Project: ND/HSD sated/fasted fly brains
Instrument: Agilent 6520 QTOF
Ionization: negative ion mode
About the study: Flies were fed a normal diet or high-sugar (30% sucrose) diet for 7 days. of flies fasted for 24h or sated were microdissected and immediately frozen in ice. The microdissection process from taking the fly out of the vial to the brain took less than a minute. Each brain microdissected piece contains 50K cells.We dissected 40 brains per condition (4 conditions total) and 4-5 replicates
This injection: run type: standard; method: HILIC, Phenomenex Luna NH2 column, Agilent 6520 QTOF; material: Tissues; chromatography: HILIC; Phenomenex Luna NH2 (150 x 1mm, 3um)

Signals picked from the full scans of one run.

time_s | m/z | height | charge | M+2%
720 | 140.939 | 7.7e2 | - | -
720 | 238.899 | 6.9e2 | - | -
720 | 216.923 | 5.8e2 | - | -
722 | 164.971 | 1.4e3 | - | -
722 | 318.921 | 1.1e3 | - | -
722 | 434.858 | 1.1e3 | - | -
722 | 410.985 | 9.9e2 | - | -
722 | 176.044 | 9.4e2 | - | -
723 | 280.967 | 1.2e3 | - | -
723 | 115.076 | 7.6e2 | - | -
723 | 325.014 | 6.1e2 | - | -
723 | 121.031 | 5.5e2 | - | -
724 | 416.851 | 1.1e3 | - | -
724 | 198.912 | 6.5e2 | - | -
724 | 200.963 | 5.5e2 | - | -
725 | 434.854 | 1.3e3 | - | -
725 | 278.929 | 1.2e3 | - | -
725 | 428.846 | 7.0e2 | - | -
726 | 302.947 | 9.4e2 | - | -
726 | 450.830 | 6.7e2 | - | -
727 | 183.003 | 9.2e2 | - | -
728 | 458.825 | 7.8e2 | - | -
728 | 807.992 | 6.1e2 | - | -
729 | 354.861 | 1.2e3 | - | -
729 | 238.958 | 9.4e2 | - | -
729 | 612.792 | 8.8e2 | - | -
729 | 285.102 | 8.6e2 | - | -
729 | 556.795 | 8.3e2 | - | -
729 | 143.021 | 6.4e2 | - | -
729 | 340.991 | 6.2e2 | - | -
729 | 594.782 | 5.6e2 | - | -
729 | 227.200 | 5.5e2 | - | -
730 | 512.831 | 1.0e3 | - | -
730 | 292.901 | 6.9e2 | - | -
730 | 140.938 | 6.6e2 | - | -
730 | 384.940 | 5.6e2 | - | -
730 | 218.978 | 5.5e2 | - | -
731 | 612.798 | 1.0e3 | - | -
731 | 434.945 | 1.0e3 | - | -
731 | 540.821 | 9.1e2 | - | -
731 | 546.824 | 6.9e2 | - | -
731 | 235.181 | 6.3e2 | - | -
732 | 310.881 | 1.4e3 | - | -
733 | 244.906 | 1.2e3 | - | -
733 | 392.860 | 1.0e3 | - | -
733 | 534.813 | 7.5e2 | - | -
734 | 410.986 | 1.5e3 | - | -
734 | 450.826 | 8.7e2 | - | -
734 | 304.930 | 8.0e2 | - | -
734 | 392.935 | 7.3e2 | - | -
734 | 396.970 | 6.0e2 | - | -
735 | 156.952 | 1.7e3 | - | -
735 | 174.954 | 1.1e3 | - | -
735 | 506.829 | 1.1e3 | - | -
735 | 233.044 | 7.6e2 | - | -
735 | 458.834 | 6.1e2 | - | -
735 | 628.766 | 5.5e2 | - | -
736 | 344.951 | 9.1e2 | - | -
736 | 313.007 | 5.7e2 | - | -
737 | 416.841 | 1.2e3 | - | -
737 | 162.962 | 1.1e3 | - | -
737 | 450.974 | 9.1e2 | - | -
737 | 416.886 | 7.6e2 | - | -
737 | 216.922 | 7.4e2 | - | -
737 | 272.958 | 7.4e2 | - | -
737 | 366.845 | 6.4e2 | - | -
738 | 456.834 | 1.4e3 | - | -
738 | 328.894 | 1.2e3 | - | -
738 | 376.905 | 1.2e3 | - | -
738 | 968.000 | 9.5e2 | - | -
738 | 368.882 | 9.5e2 | - | -
738 | 450.832 | 8.8e2 | - | -
738 | 233.048 | 8.6e2 | - | -
738 | 158.949 | 8.2e2 | - | -
738 | 824.725 | 7.9e2 | - | -
738 | 199.170 | 7.8e2 | - | -
738 | 997.019 | 6.8e2 | - | -
738 | 338.931 | 6.8e2 | - | -
739 | 177.983 | 1.1e3 | - | -
739 | 176.043 | 1.0e3 | - | -
739 | 304.934 | 8.3e2 | - | -
740 | 263.011 | 1.2e3 | - | -
740 | 384.880 | 7.5e2 | - | -
740 | 362.967 | 7.5e2 | - | -
740 | 340.995 | 6.9e2 | - | -
740 | 121.029 | 6.3e2 | - | -
740 | 362.888 | 5.8e2 | - | -
741 | 280.970 | 1.3e3 | - | -
741 | 344.865 | 8.4e2 | - | -
741 | 256.929 | 7.7e2 | - | -
741 | 562.799 | 7.2e2 | - | -
742 | 440.862 | 1.5e3 | - | -
742 | 258.986 | 1.5e3 | - | -
742 | 428.852 | 9.0e2 | - | -
742 | 344.864 | 8.2e2 | - | -
742 | 326.908 | 6.7e2 | - | -
742 | 292.898 | 6.2e2 | - | -
742 | 120.036 | 5.5e2 | - | -
743 | 522.805 | 5.7e2 | - | -
744 | 238.956 | 1.0e3 | - | -
744 | 434.947 | 9.5e2 | - | -
744 | 262.941 | 9.2e2 | - | -
744 | 218.972 | 7.3e2 | - | -
744 | 214.935 | 6.6e2 | - | -
744 | 362.970 | 6.2e2 | - | -
744 | 143.019 | 5.8e2 | - | -
745 | 257.042 | 7.7e2 | - | -
745 | 158.953 | 7.5e2 | - | -
745 | 472.814 | 6.8e2 | - | -
745 | 200.960 | 6.1e2 | - | -
745 | 330.989 | 6.0e2 | - | -
745 | 1034.988 | 5.8e2 | - | -
746 | 459.070 | 1.2e3 | - | -
746 | 368.892 | 8.9e2 | - | -
747 | 824.722 | 6.5e2 | - | -
747 | 248.895 | 5.5e2 | - | -
747 | 288.967 | 5.4e2 | - | -
748 | 519.089 | 6.3e2 | - | -
749 | 164.966 | 1.7e3 | - | -
749 | 387.026 | 1.3e3 | - | -
749 | 258.984 | 1.2e3 | - | -
749 | 141.124 | 1.1e3 | - | -
749 | 176.046 | 9.4e2 | - | -
749 | 180.943 | 8.6e2 | - | -
749 | 481.046 | 7.7e2 | - | -
749 | 238.901 | 7.3e2 | - | -
749 | 227.198 | 6.0e2 | - | -
750 | 276.942 | 1.7e3 | - | -
750 | 310.881 | 1.6e3 | - | -
750 | 263.009 | 1.6e3 | - | -
750 | 562.795 | 6.3e2 | - | -
751 | 246.898 | 1.6e3 | - | -
751 | 416.843 | 1.4e3 | - | -
751 | 283.264 | 1.2e3 | - | -
751 | 161.014 | 7.7e2 | - | -
751 | 481.053 | 6.7e2 | - | -
752 | 222.929 | 1.4e3 | - | -
752 | 257.047 | 9.9e2 | - | -
752 | 336.959 | 8.9e2 | - | -
752 | 178.983 | 7.8e2 | - | -
752 | 556.797 | 6.5e2 | - | -
752 | 428.845 | 5.5e2 | - | -
753 | 344.954 | 9.9e2 | - | -
753 | 231.006 | 8.9e2 | - | -
753 | 235.178 | 7.4e2 | - | -
753 | 340.991 | 7.3e2 | - | -
753 | 60.018 | 5.5e2 | - | -
754 | 99.006 | 1.0e3 | - | -
754 | 158.950 | 7.8e2 | - | -
754 | 208.066 | 5.5e2 | - | -
755 | 434.946 | 8.0e2 | - | -
756 | 350.868 | 1.5e3 | - | -
756 | 171.139 | 8.1e2 | - | -
756 | 534.811 | 7.2e2 | - | -
756 | 546.817 | 5.7e2 | - | -
756 | 289.068 | 5.7e2 | - | -
756 | 233.924 | 5.6e2 | - | -
756 | 256.236 | 5.5e2 | - | -
757 | 244.905 | 1.2e3 | - | -
757 | 124.963 | 1.2e3 | - | -
757 | 128.034 | 9.2e2 | - | -
757 | 256.916 | 7.0e2 | - | -
757 | 140.938 | 6.6e2 | - | -
758 | 152.938 | 1.1e3 | - | -
758 | 336.904 | 8.7e2 | - | -
758 | 218.973 | 5.7e2 | - | -
759 | 997.014 | 6.0e2 | - | -
760 | 193.041 | 1.3e3 | - | -
760 | 220.945 | 6.2e2 | - | -
760 | 120.040 | 5.9e2 | - | -
760 | 384.874 | 5.4e2 | - | -
761 | 183.005 | 8.5e2 | - | -
761 | 233.047 | 7.3e2 | - | -
762 | 156.988 | 8.2e2 | - | -
762 | 328.891 | 8.2e2 | - | -
762 | 354.854 | 7.9e2 | - | -
762 | 344.866 | 5.6e2 | - | -
763 | 214.938 | 6.0e2 | - | -
763 | 318.925 | 5.4e2 | - | -
764 | 235.181 | 8.4e2 | - | -
764 | 344.955 | 5.6e2 | - | -
766 | 245.043 | 5.4e2 | - | -
767 | 180.947 | 8.3e2 | - | -
768 | 368.973 | 6.9e2 | - | -
770 | 416.840 | 7.9e2 | - | -
771 | 345.009 | 9.0e2 | - | -
772 | 328.892 | 5.9e2 | - | -
775 | 210.917 | 7.5e2 | - | -
775 | 983.999 | 7.1e2 | - | -
777 | 246.899 | 1.1e3 | - | -
777 | 164.971 | 9.4e2 | - | -
777 | 183.004 | 6.4e2 | - | -
778 | 336.900 | 7.3e2 | - | -
779 | 286.905 | 1.5e3 | - | -
779 | 233.045 | 9.9e2 | - | -
779 | 216.923 | 9.0e2 | - | -
779 | 262.949 | 8.3e2 | - | -
781 | 235.183 | 6.2e2 | - | -
781 | 344.957 | 5.5e2 | - | -
782 | 234.924 | 6.8e2 | - | -
782 | 208.070 | 5.8e2 | - | -
783 | 958.965 | 5.7e2 | - | -
784 | 310.887 | 1.3e3 | - | -
784 | 233.048 | 1.0e3 | - | -
786 | 208.932 | 6.0e2 | - | -
787 | 164.966 | 1.1e3 | - | -
787 | 158.951 | 7.1e2 | - | -
787 | 210.919 | 6.1e2 | - | -
787 | 112.986 | 5.6e2 | - | -
788 | 233.922 | 8.6e2 | - | -
788 | 238.896 | 6.6e2 | - | -
788 | 258.989 | 5.9e2 | - | -
789 | 292.892 | 1.4e3 | - | -
789 | 222.930 | 6.3e2 | - | -
790 | 134.972 | 1.5e3 | - | -
790 | 220.891 | 7.0e2 | - | -
790 | 328.981 | 6.2e2 | - | -
790 | 288.903 | 5.4e2 | - | -
791 | 176.044 | 1.1e3 | - | -
791 | 234.925 | 6.0e2 | - | -
791 | 125.044 | 5.8e2 | - | -
792 | 208.073 | 6.4e2 | - | -
793 | 145.014 | 7.9e2 | - | -
793 | 235.180 | 6.0e2 | - | -
793 | 115.076 | 6.0e2 | - | -
793 | 366.850 | 5.9e2 | - | -
794 | 247.045 | 1.2e3 | - | -
794 | 352.863 | 9.9e2 | - | -
794 | 238.899 | 8.0e2 | - | -
794 | 127.002 | 6.1e2 | - | -
795 | 156.986 | 1.0e3 | - | -
795 | 230.924 | 9.1e2 | - | -
795 | 270.934 | 9.0e2 | - | -
795 | 210.915 | 5.9e2 | - | -
796 | 101.025 | 1.6e3 | - | -
796 | 125.042 | 8.9e2 | - | -
796 | 285.100 | 8.9e2 | - | -
798 | 255.960 | 5.6e2 | - | -
800 | 164.973 | 9.7e2 | - | -
801 | 193.045 | 1.1e3 | - | -
801 | 156.986 | 9.5e2 | - | -
802 | 286.909 | 1.5e3 | - | -
802 | 176.928 | 1.2e3 | - | -
802 | 234.922 | 1.0e3 | - | -
802 | 230.920 | 8.0e2 | - | -
802 | 210.920 | 7.9e2 | - | -
802 | 257.042 | 6.3e2 | - | -
803 | 233.925 | 9.4e2 | - | -
803 | 352.860 | 8.8e2 | - | -
803 | 208.069 | 7.3e2 | - | -
804 | 254.905 | 9.7e2 | - | -
804 | 180.944 | 6.9e2 | - | -
804 | 270.878 | 5.5e2 | - | -
805 | 171.138 | 1.0e3 | - | -
805 | 245.042 | 6.4e2 | - | -
806 | 227.201 | 6.0e2 | - | -
808 | 230.921 | 5.6e2 | - | -
811 | 196.900 | 6.8e2 | - | -
812 | 228.929 | 7.5e2 | - | -
813 | 294.898 | 9.3e2 | - | -
815 | 310.888 | 1.2e3 | - | -
815 | 254.904 | 7.3e2 | - | -
815 | 140.936 | 5.6e2 | - | -
816 | 288.906 | 7.4e2 | - | -
817 | 1031.980 | 5.6e2 | - | -
817 | 192.900 | 5.6e2 | - | -
818 | 249.032 | 6.2e2 | - | -
818 | 228.932 | 5.5e2 | - | -
819 | 1034.990 | 8.2e2 | - | -
819 | 270.931 | 5.7e2 | - | -
820 | 210.917 | 1.0e3 | - | -
824 | 176.926 | 8.8e2 | - | -
824 | 294.894 | 6.8e2 | - | -
825 | 807.989 | 7.1e2 | - | -
825 | 253.022 | 6.6e2 | - | -
825 | 330.901 | 5.8e2 | - | -
825 | 336.899 | 5.7e2 | - | -
826 | 230.917 | 6.3e2 | - | -
827 | 176.045 | 1.2e3 | - | -
827 | 198.967 | 6.9e2 | - | -
828 | 192.903 | 9.3e2 | - | -
828 | 193.050 | 7.2e2 | - | -
828 | 209.065 | 6.7e2 | - | -
828 | 152.938 | 5.8e2 | - | -
829 | 254.903 | 7.2e2 | - | -
830 | 210.919 | 1.1e3 | - | -
830 | 115.076 | 5.9e2 | - | -
832 | 233.046 | 6.8e2 | - | -
833 | 165.039 | 1.2e3 | - | -
836 | 174.953 | 1.6e3 | - | -
836 | 192.901 | 7.9e2 | - | -
836 | 101.024 | 6.9e2 | - | -
837 | 288.910 | 7.6e2 | - | -
837 | 258.920 | 6.7e2 | - | -
839 | 198.964 | 8.5e2 | - | -
841 | 247.043 | 1.6e3 | - | -
841 | 297.082 | 9.0e2 | - | -
841 | 174.058 | 6.0e2 | - | -
842 | 371.119 | 5.9e2 | - | -
842 | 171.139 | 5.5e2 | - | -
845 | 165.033 | 5.8e2 | - | -
845 | 370.866 | 5.7e2 | - | -
848 | 208.068 | 7.8e2 | - | -
848 | 253.016 | 6.2e2 | - | -
849 | 352.855 | 9.6e2 | - | -
850 | 1034.998 | 7.2e2 | - | -
851 | 134.972 | 9.6e2 | - | -
851 | 270.930 | 7.7e2 | - | -
851 | 209.066 | 6.6e2 | - | -
852 | 214.922 | 7.3e2 | - | -
853 | 234.922 | 1.3e3 | - | -
856 | 176.929 | 7.2e2 | - | -
858 | 208.934 | 1.4e3 | - | -
858 | 270.881 | 1.1e3 | - | -
858 | 220.887 | 9.4e2 | - | -
858 | 370.869 | 7.9e2 | - | -
858 | 186.973 | 5.4e2 | - | -
859 | 248.972 | 1.6e3 | - | -
859 | 288.907 | 9.4e2 | - | -
859 | 177.041 | 6.3e2 | - | -
860 | 283.265 | 1.1e3 | - | -
860 | 258.922 | 6.3e2 | - | -
860 | 274.880 | 5.7e2 | - | -
860 | 208.072 | 5.5e2 | - | -
861 | 156.988 | 1.0e3 | - | -
861 | 193.049 | 9.7e2 | - | -
861 | 254.901 | 6.5e2 | - | -
861 | 293.891 | 5.7e2 | - | -
862 | 192.903 | 9.4e2 | - | -
862 | 214.916 | 7.9e2 | - | -
863 | 270.929 | 7.2e2 | - | -
864 | 366.881 | 6.3e2 | - | -
865 | 285.046 | 5.7e2 | - | -
866 | 138.938 | 1.2e3 | - | -
866 | 233.044 | 7.0e2 | - | -
869 | 255.233 | 1.8e3 | 1 | -
869 | 156.987 | 8.4e2 | - | -
870 | 174.058 | 5.8e2 | - | -
872 | 152.936 | 6.4e2 | - | -
873 | 254.959 | 7.6e2 | - | -
874 | 294.889 | 7.2e2 | - | -
875 | 234.920 | 1.1e3 | - | -
875 | 325.021 | 7.1e2 | - | -
875 | 230.912 | 5.7e2 | - | -
877 | 270.933 | 1.1e3 | - | -
877 | 212.909 | 5.7e2 | - | -
877 | 248.869 | 5.7e2 | - | -
878 | 258.919 | 7.0e2 | - | -
879 | 234.923 | 1.2e3 | - | -
879 | 253.020 | 7.4e2 | - | -
879 | 274.883 | 5.8e2 | - | -
879 | 230.915 | 5.7e2 | - | -
880 | 209.066 | 5.9e2 | - | -
881 | 249.032 | 7.5e2 | - | -
881 | 150.943 | 6.4e2 | - | -
882 | 968.003 | 5.6e2 | - | -
883 | 192.955 | 1.0e3 | - | -
883 | 336.896 | 6.6e2 | - | -
883 | 245.040 | 6.3e2 | - | -
884 | 214.920 | 8.6e2 | - | -
884 | 293.892 | 6.6e2 | - | -
885 | 177.038 | 6.7e2 | - | -
888 | 288.910 | 1.2e3 | - | -
889 | 325.016 | 6.3e2 | - | -
891 | 287.909 | 5.9e2 | - | -
892 | 293.890 | 8.2e2 | - | -
895 | 138.938 | 9.8e2 | - | -
896 | 270.930 | 7.9e2 | - | -
899 | 188.902 | 7.7e2 | - | -
899 | 254.958 | 7.3e2 | - | -
899 | 311.901 | 5.8e2 | - | -
901 | 220.888 | 8.6e2 | - | -
902 | 285.096 | 5.9e2 | - | -
903 | 354.855 | 6.4e2 | - | -
905 | 288.908 | 1.5e3 | - | -
905 | 192.902 | 1.4e3 | - | -
905 | 253.019 | 7.2e2 | - | -
907 | 248.972 | 1.3e3 | - | -
907 | 274.883 | 8.0e2 | - | -
907 | 208.070 | 6.6e2 | - | -
907 | 193.053 | 6.6e2 | - | -
907 | 212.909 | 6.6e2 | - | -
908 | 247.040 | 1.2e3 | - | -
908 | 352.858 | 1.1e3 | - | -
908 | 121.029 | 6.8e2 | - | -
909 | 143.107 | 8.8e2 | - | -
909 | 192.953 | 8.0e2 | - | -
910 | 283.266 | 9.7e2 | - | -
911 | 194.938 | 1.3e3 | - | -
913 | 156.989 | 8.9e2 | - | -
913 | 270.930 | 7.3e2 | - | -
913 | 235.184 | 6.2e2 | - | -
914 | 138.940 | 1.0e3 | - | -
914 | 366.886 | 7.4e2 | - | -
914 | 174.060 | 7.2e2 | - | -
914 | 233.041 | 6.9e2 | - | -
916 | 258.922 | 8.7e2 | - | -
916 | 336.898 | 8.3e2 | - | -
917 | 249.034 | 7.0e2 | - | -
919 | 293.890 | 9.8e2 | - | -
